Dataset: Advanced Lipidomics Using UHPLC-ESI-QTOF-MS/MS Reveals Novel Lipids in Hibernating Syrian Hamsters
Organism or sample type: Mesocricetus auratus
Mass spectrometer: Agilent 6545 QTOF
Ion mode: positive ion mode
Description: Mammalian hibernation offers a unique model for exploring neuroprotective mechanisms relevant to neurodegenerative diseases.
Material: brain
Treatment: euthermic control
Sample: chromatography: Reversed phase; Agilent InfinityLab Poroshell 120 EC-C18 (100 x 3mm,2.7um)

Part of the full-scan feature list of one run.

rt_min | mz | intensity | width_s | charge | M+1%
9.26 | 808.596 | 3.5e4 | 11 | 1 | 47
9.26 | 794.507 | 1.9e4 | 12 | 1 | 47
9.27 | 840.573 | 7.8e3 | 16 | 1 | 48
9.32 | 750.583 | 9.3e4 | 5 | 1 | 38
9.32 | 786.657 | 4.7e4 | 8 | 1 | 48
9.36 | 834.603 | 6.6e5 | 10 | 1 | 53
9.36 | 892.655 | 1.7e5 | 8 | 1 | 48
9.36 | 728.604 | 4.2e4 | 9 | 1 | 44
9.36 | 856.583 | 3.9e4 | 9 | 1 | 46
9.36 | 1494.146 | 7.3e3 | 9 | 1 | 90
9.36 | 710.592 | 5.6e3 | 10 | 1 | 49
9.39 | 622.589 | 9.8e4 | 9 | 1 | 41
9.39 | 586.517 | 1.3e4 | 11 | 1 | 44
9.39 | 1511.158 | 7.9e3 | 7 | 1 | 45
9.41 | 564.535 | 3.9e4 | 10 | 1 | 41
9.41 | 546.524 | 2.0e4 | 10 | 1 | 42
9.41 | 1594.177 | 1.4e4 | 9 | 1 | 103
9.47 | 760.590 | 9.8e6 | 17 | 1 | 59
9.47 | 782.569 | 6.8e5 | 17 | 1 | 44
9.47 | 1520.166 | 4.2e5 | 9 | 1 | 95
9.47 | 1542.145 | 6.3e4 | 10 | 1 | 96
9.47 | 783.070 | 4.1e4 | 13 | - | -
9.47 | 864.570 | 3.3e4 | 16 | 1 | 48
9.47 | 1162.356 | 1.1e4 | 10 | 2 | 149
9.49 | 818.641 | 2.3e6 | 19 | 1 | 47
9.51 | 798.541 | 3.7e4 | 17 | 1 | 43
9.52 | 540.304 | 6.3e3 | 16 | 1 | 28
9.54 | 860.616 | 1.7e4 | 11 | 1 | 54
9.54 | 768.554 | 1.7e4 | 11 | 1 | 57
9.54 | 867.544 | 8.6e3 | 22 | 1 | 52
9.54 | 757.621 | 5.8e3 | 14 | 1 | 49
9.54 | 812.541 | 5.3e3 | 41 | - | -
9.54 | 824.556 | 5.2e3 | 30 | - | -
9.56 | 790.559 | 2.1e4 | 32 | 1 | 46
9.56 | 890.565 | 8.9e3 | 21 | 1 | 47
9.59 | 726.543 | 1.1e4 | 11 | 1 | 46
9.61 | 685.435 | 5.7e3 | 11 | 1 | 43
9.62 | 721.509 | 4.9e5 | 11 | 1 | 43
9.62 | 663.454 | 1.6e5 | 12 | 1 | 41
9.64 | 1552.130 | 5.1e3 | 10 | 1 | 97
9.69 | 792.555 | 3.9e5 | 11 | 1 | 44
9.69 | 814.536 | 6.7e4 | 10 | 1 | 45
9.71 | 850.607 | 3.7e4 | 9 | 1 | 49
9.71 | 836.518 | 2.0e4 | 12 | 1 | 48
9.71 | 768.594 | 5.8e3 | 9 | 1 | 52
9.74 | 786.603 | 9.1e5 | 14 | 1 | 47
9.74 | 844.655 | 3.8e5 | 11 | 1 | 45
9.74 | 808.583 | 7.4e4 | 12 | 1 | 43
9.74 | 826.676 | 7.7e3 | 11 | 1 | 52
9.77 | 816.569 | 7.4e3 | 20 | - | -
9.79 | 795.569 | 1.1e4 | 18 | - | -
9.79 | 776.593 | 6.5e3 | 13 | 1 | 46
9.81 | 718.538 | 5.0e4 | 12 | 1 | 45
9.81 | 740.520 | 9.1e3 | 13 | 1 | 47
9.84 | 868.655 | 2.7e5 | 9 | 1 | 48
9.84 | 832.583 | 5.4e4 | 10 | 1 | 45
9.86 | 810.603 | 9.6e5 | 11 | 1 | 49
9.87 | 818.570 | 7.2e3 | 12 | 1 | 56
9.94 | 750.543 | 8.7e3 | 11 | 1 | 53
9.97 | 726.543 | 5.6e3 | 12 | 1 | 44
10.01 | 748.584 | 6.5e3 | 15 | 1 | 43
10.04 | 733.622 | 2.2e4 | 13 | 1 | 43
10.04 | 537.395 | 1.0e4 | 21 | 1 | 32
10.06 | 836.616 | 2.7e4 | 15 | 1 | 50
10.07 | 788.517 | 1.3e4 | 14 | 1 | 48
10.09 | 766.536 | 3.0e4 | 13 | 1 | 40
10.09 | 515.413 | 1.3e4 | 23 | 1 | 34
10.11 | 744.555 | 1.9e5 | 13 | 1 | 40
10.11 | 573.466 | 5.7e4 | 23 | 1 | 37
10.12 | 532.439 | 1.9e4 | 23 | 1 | 35
10.14 | 802.607 | 2.0e4 | 11 | 1 | 45
10.14 | 894.669 | 8.2e3 | 11 | 1 | 55
10.19 | 768.555 | 3.1e5 | 12 | 1 | 41
10.19 | 790.537 | 5.2e4 | 11 | 1 | 41
10.19 | 826.607 | 4.7e4 | 9 | 1 | 46
10.19 | 844.654 | 3.6e4 | 10 | 1 | 50
10.19 | 395.305 | 8.3e3 | 12 | 1 | 23
10.19 | 443.305 | 6.9e3 | 13 | 1 | 28
10.19 | 429.289 | 6.6e3 | 12 | 1 | 23
10.21 | 812.518 | 1.8e4 | 13 | 1 | 49
10.21 | 409.321 | 7.0e3 | 12 | 1 | 26
10.21 | 423.336 | 5.7e3 | 13 | 1 | 28
10.21 | 610.588 | 5.5e3 | 10 | 1 | 41
10.26 | 788.672 | 3.0e4 | 8 | 1 | 45
10.26 | 752.600 | 2.0e4 | 9 | 1 | 42
10.26 | 810.682 | 1.9e4 | 12 | 1 | 50
10.26 | 832.660 | 1.1e4 | 12 | 1 | 53
10.26 | 776.559 | 1.0e4 | 14 | 1 | 41
10.29 | 730.619 | 7.5e3 | 11 | 1 | 51
10.32 | 752.559 | 1.4e4 | 17 | - | -
10.41 | 794.569 | 8.0e3 | 13 | 1 | 51
10.41 | 718.574 | 5.9e3 | 14 | 1 | 52
10.42 | 748.586 | 1.3e4 | 15 | 1 | 44
10.49 | 128.954 | 5.2e3 | 50 | - | -
10.56 | 118.086 | 2.9e5 | 105 | - | -
10.74 | 119.090 | 1.4e4 | 114 | - | -
10.74 | 744.589 | 1.2e4 | 15 | 1 | 47
10.79 | 774.601 | 5.4e4 | 16 | 1 | 44
10.81 | 796.523 | 5.2e3 | 15 | 1 | 45
10.82 | 752.559 | 5.5e4 | 12 | 1 | 44
10.82 | 774.541 | 1.0e4 | 14 | 1 | 47
10.84 | 776.606 | 6.4e3 | 13 | - | -
10.86 | 720.590 | 1.3e4 | 14 | 1 | 45
10.96 | 776.560 | 1.3e5 | 11 | 1 | 48
10.96 | 820.522 | 1.0e4 | 12 | 1 | 56
10.97 | 798.541 | 2.5e4 | 12 | 1 | 47
11.01 | 834.611 | 9.4e3 | 12 | 1 | 52
11.07 | 658.539 | 6.0e3 | 12 | 1 | 47
11.07 | 699.567 | 6.0e3 | 11 | 1 | 48
11.07 | 813.620 | 5.7e3 | 16 | - | -
11.07 | 663.495 | 5.5e3 | 11 | 1 | 45
11.09 | 770.605 | 1.8e4 | 13 | 1 | 44
11.11 | 836.624 | 3.8e4 | 14 | 1 | 46
11.11 | 800.617 | 6.0e3 | 18 | 1 | 49
11.12 | 746.607 | 3.5e5 | 12 | 1 | 40
11.12 | 778.575 | 1.9e5 | 11 | 1 | 46
11.12 | 804.659 | 4.3e4 | 15 | 1 | 49
11.12 | 800.556 | 3.7e4 | 11 | 1 | 44
11.12 | 822.538 | 1.4e4 | 11 | 1 | 50
11.12 | 768.587 | 1.3e4 | 13 | 1 | 49
11.14 | 702.543 | 8.4e4 | 10 | 1 | 39
11.14 | 724.525 | 1.7e4 | 10 | 1 | 40
11.14 | 760.593 | 1.5e4 | 13 | 1 | 44
11.14 | 812.697 | 9.8e3 | 8 | 1 | 47
11.16 | 746.507 | 7.2e3 | 10 | 1 | 49
11.17 | 805.580 | 6.3e3 | 13 | 1 | 49
11.22 | 754.619 | 2.7e4 | 8 | 1 | 52
11.24 | 794.572 | 2.7e4 | 4 | 1 | 43
11.24 | 852.622 | 6.3e3 | 7 | 1 | 56
11.24 | 816.553 | 5.4e3 | 7 | 1 | 54
11.26 | 794.612 | 1.8e5 | 8 | 1 | 44
11.26 | 841.650 | 5.4e3 | 14 | - | -
11.27 | 830.682 | 1.0e5 | 7 | 1 | 47
11.27 | 838.632 | 2.1e4 | 8 | 1 | 50
11.27 | 409.321 | 1.0e4 | 23 | 1 | 22
11.27 | 395.305 | 9.5e3 | 23 | 1 | 20
11.27 | 896.684 | 9.4e3 | 7 | 1 | 63
11.27 | 423.336 | 7.2e3 | 23 | 1 | 25
11.27 | 429.289 | 7.2e3 | 23 | 1 | 26
11.29 | 856.699 | 1.8e5 | 5 | 1 | 49
11.29 | 696.650 | 1.2e4 | 13 | 1 | 45
11.29 | 443.305 | 8.1e3 | 21 | 1 | 28
11.29 | 854.525 | 6.1e3 | 11 | 1 | 49
11.29 | 457.321 | 5.9e3 | 21 | 1 | 31
11.31 | 728.561 | 7.3e5 | 9 | 1 | 44
11.31 | 820.629 | 2.9e5 | 6 | 1 | 45
11.31 | 786.613 | 1.9e5 | 7 | 1 | 42
11.31 | 750.542 | 1.6e5 | 9 | 1 | 43
11.31 | 772.624 | 1.3e5 | 8 | 1 | 43
11.31 | 798.645 | 4.3e4 | 7 | 1 | 49
11.31 | 772.523 | 3.7e4 | 11 | 1 | 42
11.31 | 780.634 | 3.2e4 | 7 | 1 | 52
11.31 | 836.605 | 1.4e4 | 5 | 1 | 54
11.31 | 1456.109 | 9.2e3 | 7 | 1 | 94
11.32 | 810.612 | 6.3e4 | 6 | 1 | 41
11.32 | 1480.106 | 7.8e3 | 6 | 1 | 86
11.34 | 752.560 | 2.7e5 | 6 | 1 | 39
11.34 | 774.541 | 6.1e4 | 6 | 1 | 41
11.34 | 796.523 | 1.4e4 | 7 | 1 | 43
11.36 | 624.606 | 1.7e6 | 6 | 1 | 40
11.36 | 566.551 | 1.8e5 | 6 | 1 | 34
11.36 | 588.533 | 1.3e5 | 6 | 1 | 33
11.36 | 548.541 | 1.1e5 | 6 | 1 | 37
11.36 | 604.506 | 1.1e4 | 7 | 1 | 35
11.36 | 1154.076 | 8.1e3 | 5 | 1 | 83
11.39 | 675.567 | 8.5e3 | 5 | 1 | 45
11.41 | 759.638 | 1.6e5 | 7 | 1 | 42
11.41 | 634.541 | 2.5e4 | 6 | 1 | 40
11.41 | 639.496 | 2.5e4 | 6 | 1 | 44
11.41 | 781.622 | 2.2e4 | 7 | 1 | 43
11.41 | 655.470 | 6.2e3 | 6 | 1 | 44
11.44 | 800.556 | 8.3e3 | 8 | 1 | 51
11.46 | 762.603 | 1.1e6 | 6 | 1 | 44
11.46 | 820.655 | 3.7e5 | 6 | 1 | 45
11.46 | 838.633 | 1.2e5 | 6 | 1 | 48
11.46 | 784.583 | 7.4e4 | 6 | 1 | 43
11.46 | 896.685 | 3.6e4 | 5 | 1 | 57
11.46 | 785.653 | 2.8e4 | 6 | 1 | 48
11.46 | 860.614 | 8.7e3 | 7 | 1 | 58
11.46 | 667.645 | 7.2e3 | 9 | - | -
11.46 | 866.586 | 6.5e3 | 6 | 1 | 51
11.49 | 824.661 | 2.0e4 | 6 | 1 | 53
11.49 | 806.648 | 1.5e4 | 7 | - | -
11.49 | 882.713 | 1.1e4 | 6 | 1 | 52
11.49 | 862.625 | 6.6e3 | 7 | 1 | 54
11.51 | 778.617 | 8.1e4 | 5 | 1 | 44
11.51 | 754.575 | 5.9e4 | 10 | 1 | 44
11.51 | 814.687 | 4.7e4 | 4 | 1 | 46
11.51 | 756.635 | 3.6e4 | 5 | 1 | 46
11.51 | 660.556 | 3.4e4 | 5 | 1 | 43
11.51 | 665.512 | 1.7e4 | 6 | 1 | 44
11.51 | 776.557 | 1.6e4 | 13 | 1 | 43
11.51 | 701.582 | 7.3e3 | 6 | 1 | 55
11.51 | 738.624 | 6.2e3 | 5 | 1 | 45
11.51 | 681.485 | 5.4e3 | 6 | 1 | 49
11.51 | 794.592 | 5.4e3 | 6 | 1 | 57
11.54 | 788.619 | 4.5e6 | 7 | 1 | 48
11.54 | 846.672 | 1.6e6 | 7 | 1 | 49
11.54 | 796.586 | 9.0e4 | 5 | 1 | 47
11.54 | 650.619 | 4.2e4 | 6 | 1 | 43
